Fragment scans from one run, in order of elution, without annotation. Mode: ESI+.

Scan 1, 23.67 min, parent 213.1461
64.925 4
65.069 3
91.057 4
102.912 4
121.101 5
213.146 100

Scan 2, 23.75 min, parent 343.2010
71.043 4
81.070 5
181.179 5
202.167 5
305.209 23
307.225 100
336.720 5
343.206 12

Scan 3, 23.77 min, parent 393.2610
133.069 5
135.993 5
168.155 5
245.170 5
304.168 15
393.261 100

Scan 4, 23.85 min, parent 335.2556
71.032 7
83.060 7
117.835 7
221.088 13
303.232 12
335.256 100

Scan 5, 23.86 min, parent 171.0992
69.070 10
83.086 8
89.071 5
93.070 5
96.958 4
97.065 5
97.101 4
107.086 5
111.044 8
111.081 8
125.073 4
125.096 10
125.133 7
135.117 7
139.075 5
153.091 8
171.099 100

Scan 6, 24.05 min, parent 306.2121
83.995 7
95.981 7
209.160 8
304.167 8
306.212 100

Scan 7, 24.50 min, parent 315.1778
55.064 5
83.085 7
99.033 5
119.075 5
155.086 6
166.979 6
175.113 5
191.180 8
217.862 15
223.205 5
265.216 8
304.175 7
304.741 5
315.178 100

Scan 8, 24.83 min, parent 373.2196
92.922 4
107.026 4
107.036 4
304.166 14
337.302 4
373.220 100

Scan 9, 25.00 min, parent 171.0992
54.951 4
55.055 4
62.055 4
69.070 8
83.086 11
89.071 13
93.070 6
95.086 5
99.070 4
102.911 4
107.086 9
111.044 8
125.096 8
141.876 4
153.091 6
153.128 6
154.087 12
171.099 100

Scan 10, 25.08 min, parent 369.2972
52.940 1
58.012 1
66.053 1
76.903 1
100.075 1
148.903 1
151.860 1
180.228 1
207.099 4
217.753 3
217.765 2
251.954 1
304.169 2
305.248 2
333.240 28
369.298 100

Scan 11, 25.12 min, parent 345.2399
66.901 5
74.032 6
108.026 6
146.855 6
172.969 8
231.796 6
248.842 6
249.771 7
288.306 6
304.173 14
345.241 100

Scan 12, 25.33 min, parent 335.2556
50.079 3
55.895 4
71.056 4
83.916 4
109.071 4
160.833 4
216.071 5
252.109 4
304.167 7
335.256 100

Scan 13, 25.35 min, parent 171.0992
51.916 4
55.055 5
55.899 5
66.965 5
69.070 9
72.044 6
81.070 5
83.086 13
89.071 12
93.070 8
97.065 7
107.086 9
111.044 8
111.081 8
125.096 7
153.091 10
154.087 8
171.099 100

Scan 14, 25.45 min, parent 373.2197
304.171 10
306.797 6
332.998 5
344.356 5
373.220 100

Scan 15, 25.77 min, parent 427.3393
61.088 3
90.111 3
145.050 12
265.253 3
304.175 4
358.678 3
427.340 100

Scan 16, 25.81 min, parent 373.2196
106.844 5
120.997 4
151.910 6
215.997 26
246.980 4
304.165 13
317.189 5
373.219 100

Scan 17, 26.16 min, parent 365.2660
69.986 4
74.943 5
150.097 5
152.102 5
170.009 5
209.960 5
219.856 13
270.077 6
354.124 5
365.266 100

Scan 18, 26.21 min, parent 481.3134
81.106 6
170.007 9
178.187 8
184.878 7
218.076 23
247.901 7
290.820 7
304.170 11
421.293 24
481.314 100

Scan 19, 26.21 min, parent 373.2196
56.981 4
57.889 4
199.245 7
205.911 5
268.977 5
304.175 9
373.220 100

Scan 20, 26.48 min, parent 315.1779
109.982 4
118.037 4
134.135 4
239.282 5
262.269 4
304.166 5
315.178 100

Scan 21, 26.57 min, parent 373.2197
218.077 15
304.176 5
373.220 100

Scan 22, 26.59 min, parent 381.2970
69.070 9
81.070 7
95.086 10
109.101 9
126.135 6
169.130 7
187.910 6
234.060 7
265.253 11
304.170 10
354.220 7
381.299 100

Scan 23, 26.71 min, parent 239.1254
56.987 5
57.898 5
65.042 5
65.905 6
76.937 5
98.043 6
117.945 6
131.173 5
140.972 5
239.126 100

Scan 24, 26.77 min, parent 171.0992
57.070 4
69.070 8
83.086 10
89.071 7
95.049 4
97.065 6
109.102 6
111.044 5
111.081 7
125.096 7
138.886 4
139.076 5
153.091 8
171.099 100

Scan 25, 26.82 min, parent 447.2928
54.013 4
116.080 5
143.995 6
149.024 8
201.039 6
304.176 8
434.139 5
447.293 100

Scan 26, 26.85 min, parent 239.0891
91.870 13
170.017 13
197.987 14
233.989 16
239.091 100

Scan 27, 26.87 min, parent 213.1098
95.997 10
179.873 11
206.780 8
213.110 100

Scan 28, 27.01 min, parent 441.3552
51.953 4
85.900 5
159.065 6
168.077 5
304.185 5
441.354 100

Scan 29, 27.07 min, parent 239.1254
105.034 6
137.819 5
152.999 5
239.126 100

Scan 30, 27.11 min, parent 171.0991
59.049 5
69.070 10
69.892 4
83.086 10
89.071 10
93.070 6
95.049 6
107.086 7
111.080 10
135.117 8
141.847 5
147.097 5
153.091 10
153.127 6
160.798 6
171.099 100

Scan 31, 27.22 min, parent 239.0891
52.937 13
62.941 14
114.970 17
121.102 24
168.174 18
239.091 100

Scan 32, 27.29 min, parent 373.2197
53.939 4
62.089 4
132.014 4
132.118 4
161.190 4
169.987 5
216.966 17
304.163 6
304.179 5
373.219 100

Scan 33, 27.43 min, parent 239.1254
72.888 5
97.053 5
97.893 5
98.939 5
148.106 5
148.819 6
215.942 6
239.126 100

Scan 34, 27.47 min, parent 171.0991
69.070 9
83.086 16
89.071 7
95.086 8
97.101 7
98.121 6
109.101 7
111.081 16
125.096 12
139.112 7
153.091 11
171.099 100

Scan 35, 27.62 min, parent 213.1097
52.040 13
54.950 11
55.900 11
70.096 12
82.962 15
93.070 16
123.856 17
129.091 16
189.961 15
213.110 100

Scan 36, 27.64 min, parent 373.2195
55.085 4
61.997 4
97.005 5
97.127 5
208.192 6
304.173 18
373.219 100

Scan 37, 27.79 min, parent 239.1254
50.980 5
183.182 6
239.126 100

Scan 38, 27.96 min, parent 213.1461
95.112 3
113.007 3
123.127 3
140.971 3
141.092 3
153.091 4
163.148 4
189.978 4
213.146 100

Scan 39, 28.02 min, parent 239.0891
53.011 19
101.929 18
134.999 23
139.001 20
239.090 100

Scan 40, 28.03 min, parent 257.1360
57.070 7
61.943 5
67.997 6
90.900 7
97.992 6
158.125 8
169.988 7
237.256 8
257.136 100

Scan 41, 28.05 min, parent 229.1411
85.946 6
95.086 6
150.006 6
161.133 7
215.166 8
229.141 100

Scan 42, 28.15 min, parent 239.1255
124.874 7
165.850 5
239.126 100

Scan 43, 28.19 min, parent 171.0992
51.016 6
56.062 5
61.935 6
69.070 13
83.086 6
111.081 6
125.096 11
137.863 6
147.092 6
155.188 7
171.099 100

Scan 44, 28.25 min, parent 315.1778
217.844 13
297.081 4
304.176 5
310.796 4
315.178 100

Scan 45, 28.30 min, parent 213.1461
59.038 3
113.112 4
153.091 6
213.146 100

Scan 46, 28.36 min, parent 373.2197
67.914 4
89.985 4
117.921 4
123.906 4
215.948 18
304.165 12
373.219 100

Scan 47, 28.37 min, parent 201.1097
81.070 7
123.117 16
130.118 5
169.123 6
185.934 5
195.055 5
201.110 100

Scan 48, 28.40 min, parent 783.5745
162.915 6
182.801 6
301.141 7
304.167 15
393.298 100
413.266 53

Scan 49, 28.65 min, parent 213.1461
71.898 5
77.051 5
79.949 6
84.897 5
213.146 100

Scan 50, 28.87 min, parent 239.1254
60.035 6
176.834 5
206.028 6
239.126 100

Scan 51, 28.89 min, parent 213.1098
53.021 6
66.088 7
66.897 8
125.872 7
213.110 100

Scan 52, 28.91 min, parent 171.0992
69.070 9
71.045 6
75.894 6
83.086 13
111.044 10
111.080 7
114.080 6
125.096 9
150.137 6
153.091 9
154.925 5
171.099 100

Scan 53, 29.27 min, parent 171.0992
69.070 11
69.887 6
83.086 10
89.071 10
93.070 9
109.102 8
111.044 7
111.081 9
112.959 7
125.096 9
127.959 6
146.896 7
147.984 7
153.091 9
154.048 7
154.086 7
165.900 6
171.099 100

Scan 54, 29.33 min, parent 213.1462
169.999 6
195.138 5
210.056 4
213.147 100

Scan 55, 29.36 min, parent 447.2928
82.011 5
149.024 8
235.152 5
248.060 6
304.174 7
447.293 100

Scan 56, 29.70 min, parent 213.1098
53.785 6
59.320 7
79.584 7
147.876 7
161.335 8
198.587 7
213.110 100

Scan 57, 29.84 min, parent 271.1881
60.008 1
74.883 2
173.186 2
215.927 10
271.188 100

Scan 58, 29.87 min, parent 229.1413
54.077 6
66.900 6
73.002 6
151.158 7
161.132 8
192.002 6
204.240 5
217.994 15
229.141 100

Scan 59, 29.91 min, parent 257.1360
84.930 7
121.831 7
215.842 42
219.120 7
221.094 6
257.137 100

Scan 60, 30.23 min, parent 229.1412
56.926 5
57.925 5
60.011 4
71.961 5
88.042 6
95.086 7
108.044 7
109.102 5
133.101 10
154.897 4
187.840 6
192.232 6
215.128 7
215.165 9
217.862 5
229.142 100

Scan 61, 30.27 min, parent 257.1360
124.117 6
158.067 7
205.756 6
217.996 20
257.136 100

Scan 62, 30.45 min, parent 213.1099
60.080 7
61.969 7
99.969 7
130.967 7
193.984 6
213.110 100

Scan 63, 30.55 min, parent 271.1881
56.932 1
57.070 3
103.075 3
117.091 2
121.101 1
144.919 1
150.810 1
171.063 2
217.070 2
217.082 3
268.329 1
271.188 100

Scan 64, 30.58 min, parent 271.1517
55.011 4
55.055 4
57.070 7
71.086 7
83.086 8
85.101 5
103.075 7
106.123 5
120.927 5
121.101 5
124.121 5
214.838 5
221.805 7
271.152 100

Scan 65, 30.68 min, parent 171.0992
55.895 5
83.086 11
104.054 6
125.096 10
155.977 7
171.099 100

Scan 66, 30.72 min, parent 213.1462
50.045 3
64.044 4
69.075 4
97.886 4
106.871 3
169.929 4
213.147 100

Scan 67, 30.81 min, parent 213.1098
51.295 7
51.718 6
52.529 6
63.581 8
77.820 8
80.864 8
85.212 7
85.626 7
112.226 10
124.692 8
175.330 8
213.110 100

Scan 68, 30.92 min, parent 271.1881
59.017 1
63.999 2
124.963 2
271.188 100

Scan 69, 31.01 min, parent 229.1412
57.062 7
95.086 6
117.121 6
161.164 7
198.164 6
202.922 6
208.951 6
215.842 34
229.142 100

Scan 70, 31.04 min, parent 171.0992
56.946 5
69.070 5
69.877 5
89.091 4
93.070 6
95.050 5
97.065 5
107.086 6
109.101 6
111.080 10
153.091 10
154.086 8
164.983 6
171.099 100

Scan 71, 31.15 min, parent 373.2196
55.922 4
56.979 4
64.043 4
66.078 3
69.035 3
71.960 4
137.078 4
207.888 4
209.073 5
215.805 14
215.817 10
304.174 10
305.267 6
318.671 4
360.408 4
373.220 100

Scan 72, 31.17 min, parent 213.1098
55.963 7
135.117 12
138.030 8
168.081 8
213.110 100

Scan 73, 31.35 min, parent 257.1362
100.890 7
122.058 7
190.018 8
257.137 100

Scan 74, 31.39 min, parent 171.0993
60.988 5
64.927 6
83.085 7
89.071 10
97.065 12
107.085 8
111.080 11
128.066 6
153.091 7
171.099 100

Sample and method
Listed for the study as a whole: Synechococcus, environmental samples
Acquired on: Q Exactive HF
Preparation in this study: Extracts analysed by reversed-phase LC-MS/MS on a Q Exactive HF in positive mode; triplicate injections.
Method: positive mode LC-MS/MS, Q Exactive HF
Title: DOM Interlab-LCMS 2021 - Lab24
MassIVE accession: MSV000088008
